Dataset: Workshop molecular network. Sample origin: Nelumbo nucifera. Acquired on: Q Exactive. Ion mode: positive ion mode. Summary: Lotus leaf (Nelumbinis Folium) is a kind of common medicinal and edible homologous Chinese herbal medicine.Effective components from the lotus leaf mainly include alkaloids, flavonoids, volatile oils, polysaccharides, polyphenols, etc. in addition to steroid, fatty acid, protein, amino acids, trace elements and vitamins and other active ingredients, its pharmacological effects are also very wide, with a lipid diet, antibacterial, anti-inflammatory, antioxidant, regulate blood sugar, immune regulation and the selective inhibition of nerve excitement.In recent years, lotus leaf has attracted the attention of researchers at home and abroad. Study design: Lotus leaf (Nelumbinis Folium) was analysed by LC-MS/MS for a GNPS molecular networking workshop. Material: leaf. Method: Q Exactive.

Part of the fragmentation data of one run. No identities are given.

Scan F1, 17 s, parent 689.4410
89.0598 5
212.1177 21
219.1738 100
220.1769 9
234.1846 45
235.1880 7
254.1280 7
260.1643 28
310.2157 7
335.2109 17

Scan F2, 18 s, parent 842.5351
60.0815 3
212.1179 13
219.1739 100
220.1770 13
313.1439 23
314.1467 5
406.2007 5
503.2420 5
531.3069 3
565.2474 4

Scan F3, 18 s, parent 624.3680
107.9669 6
212.1177 40
213.1210 4
219.1738 100
220.1770 15
288.1493 5
313.1439 25
314.1472 7
406.2027 11
407.2050 3

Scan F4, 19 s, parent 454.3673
80.9484 3
82.9452 2
107.9669 9
187.0363 7
219.1739 100
220.1773 17
329.2422 3
371.1621 3
417.3445 22
418.3481 6

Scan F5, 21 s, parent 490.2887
60.0814 8
107.9669 8
135.0802 10
212.1177 100
213.1213 14
219.1739 37
220.1774 12
270.1234 14
271.1253 4
488.3611 13

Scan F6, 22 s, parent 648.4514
203.1432 1
212.1177 19
213.1213 2
219.1738 100
220.1772 15
224.1177 2
428.2687 1
430.2846 6
431.2866 2
648.4511 1

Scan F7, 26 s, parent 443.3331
80.9484 3
91.0578 3
107.9669 3
212.1178 20
219.1739 14
227.0630 3
233.1530 47
234.1566 4
250.1792 5
443.3336 100

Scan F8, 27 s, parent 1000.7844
219.1738 2
383.1389 3
439.2016 18
440.2034 4
495.2653 100
496.2683 26
551.3279 37
552.3317 13
607.3884 5
608.3936 2

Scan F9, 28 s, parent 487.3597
107.9670 9
212.1173 4
219.1739 88
220.1774 14
252.1126 8
267.1238 5
268.1069 9
268.1451 4
270.1230 32
487.3589 100

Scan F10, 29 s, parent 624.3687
107.9669 4
212.1177 39
219.1738 100
220.1771 14
288.1490 6
312.3253 32
313.1440 24
313.3289 9
314.1472 5
406.2022 11

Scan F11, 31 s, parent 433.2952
94.0653 2
119.0602 2
212.1177 58
213.1210 56
214.1243 7
219.1737 77
220.1771 100
221.1801 17
393.2959 2
431.2872 6

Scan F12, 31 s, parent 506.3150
80.9483 6
107.9669 34
195.0911 10
212.1178 35
213.1212 5
219.1739 100
220.1774 14
288.1489 47
289.1522 10
345.1829 5
